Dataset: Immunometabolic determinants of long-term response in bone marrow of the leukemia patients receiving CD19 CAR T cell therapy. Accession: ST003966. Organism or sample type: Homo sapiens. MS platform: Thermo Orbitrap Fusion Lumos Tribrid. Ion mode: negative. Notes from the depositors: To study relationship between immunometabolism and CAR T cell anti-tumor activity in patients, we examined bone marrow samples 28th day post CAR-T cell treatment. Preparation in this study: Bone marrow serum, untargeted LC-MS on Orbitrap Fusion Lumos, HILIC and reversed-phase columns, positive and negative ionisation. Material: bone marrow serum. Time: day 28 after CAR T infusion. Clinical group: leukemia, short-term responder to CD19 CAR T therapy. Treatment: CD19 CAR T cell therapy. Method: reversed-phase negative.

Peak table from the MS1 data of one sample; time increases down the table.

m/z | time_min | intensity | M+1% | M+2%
1138.7908 | 0.98 | 4.5e5 | - | -
810.9577 | 0.98 | 4.5e5 | - | -
1013.2991 | 0.98 | 4.4e5 | 158 | -
745.8673 | 0.98 | 4.2e5 | - | -
631.3807 | 0.98 | 4.1e5 | - | -
779.8619 | 0.98 | 3.1e5 | - | -
1178.7927 | 0.98 | 3.0e5 | - | -
638.8668 | 0.98 | 2.8e5 | - | -
620.8470 | 0.99 | 1.1e6 | - | -
264.9343 | 0.99 | 7.9e5 | - | -
956.8219 | 0.99 | 6.6e5 | - | -
911.3178 | 0.99 | 6.2e5 | 95 | -
157.0119 | 0.99 | 3.6e5 | - | -
892.7977 | 1.00 | 1.3e6 | - | -
1122.7683 | 1.00 | 8.4e5 | - | -
173.1045 | 1.02 | 6.7e5 | - | -
260.9985 | 1.03 | 8.2e5 | - | -
181.9662 | 1.04 | 9.6e5 | - | -
128.0354 | 1.04 | 8.7e5 | - | -
132.0303 | 1.04 | 6.3e5 | - | -
342.7338 | 1.04 | 5.8e5 | - | -
357.8392 | 1.04 | 4.9e5 | - | -
332.7511 | 1.04 | 4.7e5 | - | -
288.7694 | 1.04 | 3.9e5 | - | -
161.8503 | 1.05 | 7.2e5 | - | -
195.8003 | 1.05 | 4.6e5 | - | -
203.8445 | 1.05 | 3.8e5 | - | -
118.0511 | 1.05 | 3.7e5 | - | -
110.8992 | 1.05 | 3.4e5 | - | -
165.8443 | 1.05 | 2.6e5 | - | -
183.8356 | 1.05 | 2.1e5 | - | -
225.9866 | 1.06 | 5.9e5 | - | -
146.0824 | 1.06 | 4.6e5 | - | -
204.0045 | 1.06 | 4.3e5 | - | -
196.0749 | 1.06 | 4.3e5 | - | -
193.0360 | 1.06 | 3.8e5 | - | -
286.0606 | 1.06 | 3.1e5 | - | -
283.9453 | 1.06 | 2.6e5 | - | -
564.7826 | 1.06 | 2.4e5 | - | -
292.0032 | 1.06 | 2.3e5 | - | -
688.8852 | 1.06 | 2.1e5 | - | -
250.9943 | 1.06 | 1.9e5 | - | -
744.8469 | 1.06 | 1.8e5 | - | -
303.9216 | 1.07 | 1.2e6 | 7 | 60
242.0803 | 1.07 | 9.2e5 | - | -
232.0473 | 1.07 | 8.0e5 | - | -
339.8983 | 1.07 | 6.5e5 | - | -
341.8953 | 1.07 | 5.9e5 | - | -
330.9507 | 1.07 | 5.8e5 | - | -
332.9478 | 1.07 | 5.1e5 | - | -
292.0728 | 1.07 | 4.5e5 | - | -
272.9917 | 1.07 | 4.1e5 | - | -
349.9619 | 1.07 | 3.8e5 | - | -
347.9648 | 1.07 | 3.5e5 | - | -
290.0061 | 1.07 | 3.2e5 | - | -
217.0173 | 1.07 | 3.1e5 | - | -
686.8880 | 1.07 | 2.9e5 | - | -
274.9887 | 1.07 | 2.9e5 | - | -
234.0444 | 1.07 | 2.8e5 | - | -
566.7798 | 1.07 | 2.7e5 | - | -
407.9210 | 1.07 | 2.5e5 | - | -
405.9238 | 1.07 | 2.4e5 | - | -
312.9375 | 1.07 | 2.2e5 | - | -
343.8922 | 1.07 | 2.1e5 | - | -
210.0655 | 1.07 | 2.0e5 | - | -
403.0369 | 1.07 | 1.9e5 | - | -
219.8668 | 1.08 | 6.6e5 | - | -
221.8640 | 1.08 | 5.8e5 | - | -
175.0728 | 1.08 | 3.0e5 | - | -
276.9605 | 1.08 | 2.6e5 | - | -
223.8610 | 1.08 | 2.4e5 | - | -
217.0474 | 1.08 | 2.3e5 | - | -
308.0525 | 1.08 | 2.2e5 | - | -
746.8439 | 1.08 | 2.2e5 | - | -
178.8586 | 1.08 | 1.9e5 | - | -
307.1155 | 1.09 | 9.8e5 | 11 | -
158.8470 | 1.09 | 9.0e5 | - | -
365.0741 | 1.09 | 7.3e5 | - | -
165.0408 | 1.09 | 7.2e5 | - | -
132.9005 | 1.09 | 6.8e5 | - | -
166.8335 | 1.09 | 4.7e5 | - | -
161.8428 | 1.09 | 3.5e5 | - | -
253.0102 | 1.09 | 3.3e5 | - | -
423.0333 | 1.09 | 3.1e5 | - | -
141.8684 | 1.09 | 2.7e5 | - | -
250.0938 | 1.09 | 2.1e5 | - | -
257.0551 | 1.09 | 2.0e5 | - | -
425.0306 | 1.09 | 2.0e5 | - | -
203.7993 | 1.10 | 1.0e6 | - | -
161.8761 | 1.10 | 2.8e5 | - | -
258.9828 | 1.10 | 2.7e5 | - | -
175.8499 | 1.10 | 2.0e5 | - | -
367.0712 | 1.10 | 2.0e5 | - | -
187.0729 | 1.10 | 1.9e5 | - | -
179.0566 | 1.11 | 1.1e6 | 7 | -
377.0866 | 1.11 | 8.8e5 | 16 | 32
368.0600 | 1.11 | 4.9e5 | - | -
159.8791 | 1.11 | 3.8e5 | - | -
155.0467 | 1.11 | 3.3e5 | - | -
256.0599 | 1.11 | 2.4e5 | - | -
390.0423 | 1.11 | 2.1e5 | - | -
227.1155 | 1.11 | 1.9e5 | - | -
192.9895 | 1.12 | 5.6e5 | - | -
245.7529 | 1.12 | 2.2e5 | - | -
194.9868 | 1.12 | 1.8e5 | - | -
243.7557 | 1.13 | 8.1e5 | - | -
239.7611 | 1.13 | 6.3e5 | - | -
296.0872 | 1.14 | 8.8e5 | 11 | -
163.8473 | 1.14 | 7.0e5 | - | -
354.0460 | 1.14 | 4.1e5 | - | -
124.9917 | 1.14 | 3.4e5 | - | -
211.8312 | 1.14 | 2.5e5 | - | -
539.1400 | 1.16 | 5.0e5 | 24 | 34
132.0306 | 1.16 | 3.7e5 | - | -
308.0997 | 1.16 | 3.5e5 | 14 | -
188.1047 | 1.16 | 2.1e5 | - | -
149.0460 | 1.17 | 9.2e5 | 5 | -
209.8089 | 1.17 | 7.7e5 | - | -
207.8119 | 1.17 | 5.9e5 | - | -
207.0045 | 1.17 | 3.3e5 | - | -
347.0761 | 1.17 | 2.4e5 | - | -
175.8402 | 1.17 | 2.2e5 | - | -
260.9658 | 1.17 | 1.8e5 | - | -
125.8734 | 1.18 | 9.9e5 | - | -
176.8372 | 1.18 | 6.8e5 | 12 | -
211.8060 | 1.18 | 3.9e5 | - | -
162.9784 | 1.18 | 3.0e5 | - | -
287.9268 | 1.18 | 2.5e5 | - | -
105.0196 | 1.18 | 2.3e5 | - | -
173.8433 | 1.18 | 2.3e5 | - | -
154.8692 | 1.19 | 3.2e5 | - | -
209.0670 | 1.19 | 2.2e5 | - | -
196.8434 | 1.19 | 1.8e5 | - | -
156.8662 | 1.20 | 2.3e5 | - | -
316.7082 | 1.20 | 2.1e5 | 22 | 67
173.0936 | 1.21 | 4.4e5 | - | -
197.0230 | 1.21 | 2.4e5 | - | -
227.1043 | 1.23 | 7.0e5 | - | -
124.9917 | 1.25 | 5.5e5 | - | -
154.8988 | 1.25 | 2.4e5 | - | -
166.8361 | 1.25 | 2.1e5 | - | -
178.8792 | 1.26 | 1.0e6 | - | -
164.8396 | 1.26 | 4.3e5 | - | -
152.8805 | 1.26 | 3.9e5 | - | -
154.8770 | 1.26 | 2.4e5 | - | -
413.6508 | 1.26 | 2.1e5 | - | -
119.9472 | 1.26 | 2.0e5 | - | -
166.8550 | 1.26 | 1.8e5 | - | -
180.8762 | 1.27 | 6.8e5 | - | -
432.9521 | 1.27 | 6.2e5 | 22 | 44
632.2061 | 1.27 | 5.8e5 | 29 | -
174.8874 | 1.27 | 5.2e5 | - | -
290.0887 | 1.27 | 4.5e5 | - | -
401.9543 | 1.27 | 4.1e5 | 15 | 36
154.9286 | 1.27 | 3.6e5 | - | -
176.8843 | 1.27 | 2.7e5 | - | -
154.9190 | 1.27 | 2.4e5 | - | -
492.9080 | 1.27 | 2.0e5 | - | -
459.9130 | 1.27 | 2.0e5 | - | -
348.0475 | 1.27 | 1.9e5 | - | -
374.9929 | 1.28 | 1.1e6 | 17 | 7
352.0150 | 1.28 | 5.2e5 | - | -
351.0157 | 1.28 | 5.2e5 | - | -
410.9701 | 1.28 | 3.8e5 | 20 | 47
490.9114 | 1.28 | 3.1e5 | - | -
342.0000 | 1.28 | 2.5e5 | - | -
300.0401 | 1.28 | 1.8e5 | - | -
411.6539 | 1.28 | 2.0e5 | - | -
176.9938 | 1.29 | 4.2e5 | - | -
506.9053 | 1.30 | 5.2e5 | 23 | 80
151.0072 | 1.30 | 5.0e5 | - | -
564.8640 | 1.30 | 2.4e5 | 20 | 87
162.9088 | 1.30 | 2.1e5 | - | -
448.9468 | 1.31 | 1.2e6 | 19 | 40
188.9079 | 1.31 | 9.7e5 | - | -
133.0143 | 1.31 | 8.7e5 | - | -
426.9647 | 1.31 | 7.8e5 | 24 | 38
190.9049 | 1.31 | 4.1e5 | - | -
388.9923 | 1.31 | 2.7e5 | - | -
160.9129 | 1.31 | 2.6e5 | - | -
389.9918 | 1.31 | 2.4e5 | - | -
247.0938 | 1.31 | 1.9e5 | - | -
225.8975 | 1.32 | 6.8e5 | - | -
254.9818 | 1.32 | 4.2e5 | - | -
173.0569 | 1.32 | 2.2e5 | - | -
227.8946 | 1.32 | 2.0e5 | - | -
217.8657 | 1.33 | 8.3e5 | - | -
303.1313 | 1.33 | 2.0e5 | - | -
241.7937 | 1.33 | 1.9e5 | - | -
255.8223 | 1.34 | 1.3e6 | - | -
257.8193 | 1.34 | 1.3e6 | - | -
153.8687 | 1.34 | 1.0e6 | - | -
127.8703 | 1.34 | 9.6e5 | - | -
155.8658 | 1.34 | 6.1e5 | - | -
259.8163 | 1.34 | 4.0e5 | - | -
243.9000 | 1.34 | 4.0e5 | - | -
245.8970 | 1.34 | 2.6e5 | - | -
305.9183 | 1.34 | 2.6e5 | - | -
129.8673 | 1.34 | 1.9e5 | - | -
258.0026 | 1.35 | 5.0e5 | 13 | 74
136.8918 | 1.36 | 1.3e6 | - | -
288.9576 | 1.36 | 9.2e5 | - | -
191.0198 | 1.36 | 9.0e5 | 7 | -
250.9838 | 1.36 | 8.4e5 | - | -
135.8948 | 1.36 | 4.6e5 | - | -
114.9342 | 1.36 | 2.7e5 | - | -
325.9902 | 1.36 | 2.1e5 | - | -
222.0259 | 1.36 | 2.1e5 | - | -
266.0359 | 1.36 | 2.0e5 | - | -
259.0155 | 1.36 | 1.9e5 | - | -
341.1475 | 1.36 | 1.9e5 | - | -
242.0327 | 1.36 | 1.9e5 | - | -
159.8602 | 1.37 | 1.2e6 | - | -
348.1681 | 1.37 | 8.8e5 | 14 | -
124.1219 | 1.37 | 8.7e5 | - | -
115.9208 | 1.37 | 5.8e5 | 12 | -
207.0444 | 1.37 | 5.3e5 | - | -
112.0404 | 1.37 | 4.4e5 | - | -
141.9126 | 1.37 | 4.2e5 | - | -
473.2973 | 1.37 | 4.1e5 | - | -
122.8942 | 1.37 | 4.1e5 | - | -
394.1734 | 1.37 | 4.0e5 | - | -
460.1296 | 1.37 | 3.8e5 | 24 | -
100.9337 | 1.37 | 3.8e5 | - | -
338.1395 | 1.37 | 3.7e5 | - | -
347.1551 | 1.37 | 3.5e5 | - | -
163.0612 | 1.37 | 3.3e5 | - | -
357.1838 | 1.37 | 3.2e5 | - | -
123.9465 | 1.37 | 3.2e5 | - | -
427.2919 | 1.37 | 3.2e5 | - | -
232.0546 | 1.37 | 3.1e5 | - | -
250.0653 | 1.37 | 3.0e5 | - | -
252.0609 | 1.37 | 3.0e5 | - | -
132.9235 | 1.37 | 2.7e5 | - | -
161.0457 | 1.37 | 2.6e5 | - | -
215.0266 | 1.37 | 2.5e5 | - | -
260.0233 | 1.37 | 2.4e5 | - | -
170.8709 | 1.37 | 2.3e5 | - | -
277.0638 | 1.37 | 2.2e5 | - | -
240.0365 | 1.37 | 2.2e5 | - | -
276.0646 | 1.37 | 2.2e5 | - | -
336.0190 | 1.37 | 2.2e5 | - | -
270.0520 | 1.37 | 2.1e5 | - | -
123.9020 | 1.37 | 2.1e5 | - | -
190.0180 | 1.37 | 2.1e5 | - | -
164.9274 | 1.37 | 2.1e5 | - | -
126.8810 | 1.37 | 2.0e5 | - | -
161.8572 | 1.37 | 2.0e5 | - | -
346.0476 | 1.37 | 1.9e5 | - | -
225.0546 | 1.37 | 1.8e5 | - | -
249.9946 | 1.37 | 1.8e5 | - | -
273.2091 | 1.37 | 1.8e5 | - | -
117.9287 | 1.38 | 7.3e5 | 7 | -
295.0055 | 1.38 | 2.9e5 | 23 | -
340.1179 | 1.38 | 2.8e5 | - | -
465.2472 | 1.38 | 1.8e5 | - | -
276.9132 | 1.39 | 5.3e5 | - | -
278.9101 | 1.39 | 5.3e5 | - | -
267.1098 | 1.39 | 4.7e5 | - | -
259.9811 | 1.39 | 4.3e5 | - | -
240.9367 | 1.39 | 3.6e5 | - | -
242.9336 | 1.39 | 2.1e5 | - | -
458.9755 | 1.39 | 2.0e5 | - | -
270.0099 | 1.40 | 6.3e5 | - | -
157.9010 | 1.40 | 5.9e5 | - | -
144.9675 | 1.40 | 4.2e5 | - | -
343.0532 | 1.40 | 2.1e5 | - | -
261.9780 | 1.40 | 2.0e5 | - | -
176.8750 | 1.41 | 5.7e5 | - | -
183.8484 | 1.41 | 5.7e5 | - | -
673.2313 | 1.41 | 4.1e5 | 30 | -
185.8454 | 1.41 | 3.7e5 | - | -
148.8795 | 1.41 | 2.3e5 | - | -
144.0303 | 1.41 | 1.9e5 | - | -
199.8812 | 1.41 | 1.8e5 | - | -
228.8461 | 1.42 | 9.7e5 | - | -
222.8112 | 1.42 | 8.3e5 | - | -
230.8430 | 1.42 | 6.1e5 | - | -
241.8237 | 1.42 | 3.1e5 | - | -
278.8286 | 1.42 | 2.6e5 | - | -
243.8204 | 1.42 | 2.2e5 | - | -
217.0830 | 1.42 | 2.1e5 | - | -
280.8254 | 1.42 | 2.0e5 | - | -
126.0197 | 1.42 | 1.9e5 | - | -
209.8338 | 1.43 | 1.2e6 | - | -
201.8021 | 1.43 | 1.1e6 | - | -
217.8656 | 1.43 | 9.5e5 | - | -
166.0180 | 1.43 | 4.6e5 | - | -
172.9372 | 1.43 | 3.3e5 | - | -
135.9021 | 1.43 | 3.1e5 | - | -
187.1089 | 1.43 | 3.1e5 | - | -
181.8380 | 1.43 | 2.6e5 | - | -
203.8443 | 1.43 | 2.6e5 | - | -
132.9178 | 1.43 | 2.5e5 | - | -
114.9517 | 1.43 | 2.5e5 | - | -
160.9128 | 1.43 | 2.3e5 | - | -
197.9024 | 1.43 | 1.9e5 | - | -
162.8936 | 1.43 | 1.8e5 | - | -
301.0211 | 1.44 | 1.0e6 | - | -
146.0823 | 1.44 | 9.5e5 | - | -
225.8974 | 1.44 | 9.1e5 | - | -
188.9077 | 1.44 | 8.9e5 | - | -
311.0499 | 1.44 | 4.9e5 | - | -
161.8500 | 1.44 | 4.1e5 | - | -
170.9415 | 1.44 | 3.8e5 | - | -
163.8471 | 1.44 | 3.6e5 | - | -
221.8425 | 1.44 | 3.3e5 | - | -
174.9562 | 1.44 | 3.1e5 | - | -
303.0181 | 1.44 | 2.9e5 | - | -
227.8945 | 1.44 | 2.7e5 | - | -
367.9272 | 1.44 | 2.3e5 | - | -
351.0570 | 1.45 | 5.4e5 | 13 | -
219.8455 | 1.45 | 5.2e5 | - | -
145.9309 | 1.45 | 4.1e5 | - | -
370.0675 | 1.45 | 3.8e5 | - | -
190.9047 | 1.45 | 3.7e5 | - | -
207.9311 | 1.45 | 3.6e5 | - | -
197.9402 | 1.45 | 2.1e5 | - | -
196.9412 | 1.45 | 2.1e5 | - | -
200.9332 | 1.45 | 1.8e5 | - | -
246.9615 | 1.46 | 2.1e5 | - | -
235.0085 | 1.47 | 9.1e5 | - | -
245.0779 | 1.47 | 8.9e5 | - | -
414.9901 | 1.47 | 7.3e5 | - | -
306.9389 | 1.47 | 6.2e5 | - | -
276.8767 | 1.47 | 4.9e5 | - | -
281.0545 | 1.47 | 4.5e5 | - | -
278.8738 | 1.47 | 4.2e5 | - | -
291.0835 | 1.47 | 4.0e5 | - | -
310.9308 | 1.47 | 3.9e5 | - | -
301.9150 | 1.47 | 3.1e5 | - | -
291.8862 | 1.47 | 2.4e5 | - | -
300.9020 | 1.47 | 1.8e5 | - | -
320.9593 | 1.48 | 1.2e6 | - | -
432.9536 | 1.48 | 1.2e6 | - | -
433.9667 | 1.48 | 1.1e6 | 38 | -
311.9436 | 1.48 | 6.2e5 | - | -
459.9147 | 1.48 | 5.2e5 | - | -
416.9852 | 1.48 | 4.7e5 | - | -
329.8601 | 1.48 | 4.6e5 | - | -
327.8630 | 1.48 | 4.5e5 | - | -
434.9503 | 1.48 | 4.1e5 | - | -
461.9117 | 1.48 | 3.5e5 | - | -
292.8939 | 1.48 | 2.9e5 | - | -
425.9351 | 1.48 | 2.7e5 | - | -
613.9486 | 1.48 | 2.3e5 | - | -
312.9113 | 1.48 | 2.1e5 | - | -
580.9993 | 1.48 | 2.0e5 | - | -
166.7243 | 1.48 | 2.0e5 | - | -
455.9485 | 1.48 | 1.9e5 | - | -
464.9641 | 1.48 | 1.9e5 | - | -
556.9959 | 1.49 | 1.2e6 | - | -
555.9892 | 1.49 | 1.1e6 | - | -
737.0522 | 1.49 | 8.2e5 | 23 | -
423.9379 | 1.49 | 7.2e5 | - | -
424.9456 | 1.49 | 7.2e5 | - | -
541.0251 | 1.49 | 6.8e5 | - | -
373.0053 | 1.49 | 6.1e5 | - | -
715.0702 | 1.49 | 5.9e5 | - | -
248.9357 | 1.49 | 5.8e5 | - | -
166.0140 | 1.49 | 5.7e5 | - | -
456.9569 | 1.49 | 5.6e5 | - | -
537.0341 | 1.49 | 5.4e5 | 29 | -
591.9663 | 1.49 | 4.9e5 | - | -
165.0059 | 1.49 | 4.3e5 | - | -
563.0102 | 1.49 | 4.2e5 | - | -
426.9443 | 1.49 | 4.0e5 | - | -
419.0023 | 1.49 | 3.3e5 | - | -
264.9518 | 1.49 | 3.1e5 | - | -
257.0163 | 1.49 | 2.6e5 | - | -
563.0370 | 1.49 | 2.6e5 | - | -
187.0725 | 1.49 | 2.5e5 | - | -
286.1747 | 1.50 | 1.2e6 | - | -
454.2034 | 1.50 | 1.2e6 | - | -
124.1219 | 1.50 | 1.1e6 | - | -
373.0262 | 1.50 | 9.7e5 | 12 | -
318.9801 | 1.50 | 8.8e5 | - | -
286.9704 | 1.50 | 7.6e5 | - | -
476.1852 | 1.50 | 6.7e5 | - | -
499.9748 | 1.50 | 5.3e5 | - | -
420.1233 | 1.50 | 4.2e5 | - | -
384.9324 | 1.50 | 4.0e5 | - | -
379.0132 | 1.50 | 3.9e5 | - | -
313.0428 | 1.50 | 3.9e5 | - | -
254.9817 | 1.50 | 3.8e5 | - | -
196.1431 | 1.50 | 2.6e5 | - | -
355.9700 | 1.50 | 2.5e5 | - | -
412.9834 | 1.50 | 1.2e6 | 16 | -
145.0143 | 1.50 | 1.1e6 | - | -
135.0313 | 1.50 | 1.0e6 | - | -
345.9409 | 1.50 | 7.8e5 | - | -
390.0053 | 1.50 | 6.2e5 | - | -
421.9783 | 1.50 | 5.9e5 | - | -
389.0059 | 1.50 | 5.3e5 | - | -
503.0150 | 1.50 | 4.9e5 | - | -
224.0235 | 1.50 | 4.7e5 | - | -
174.0408 | 1.50 | 2.8e5 | - | -
341.0053 | 1.50 | 2.4e5 | - | -
347.9382 | 1.50 | 2.3e5 | - | -
101.0244 | 1.50 | 2.3e5 | - | -
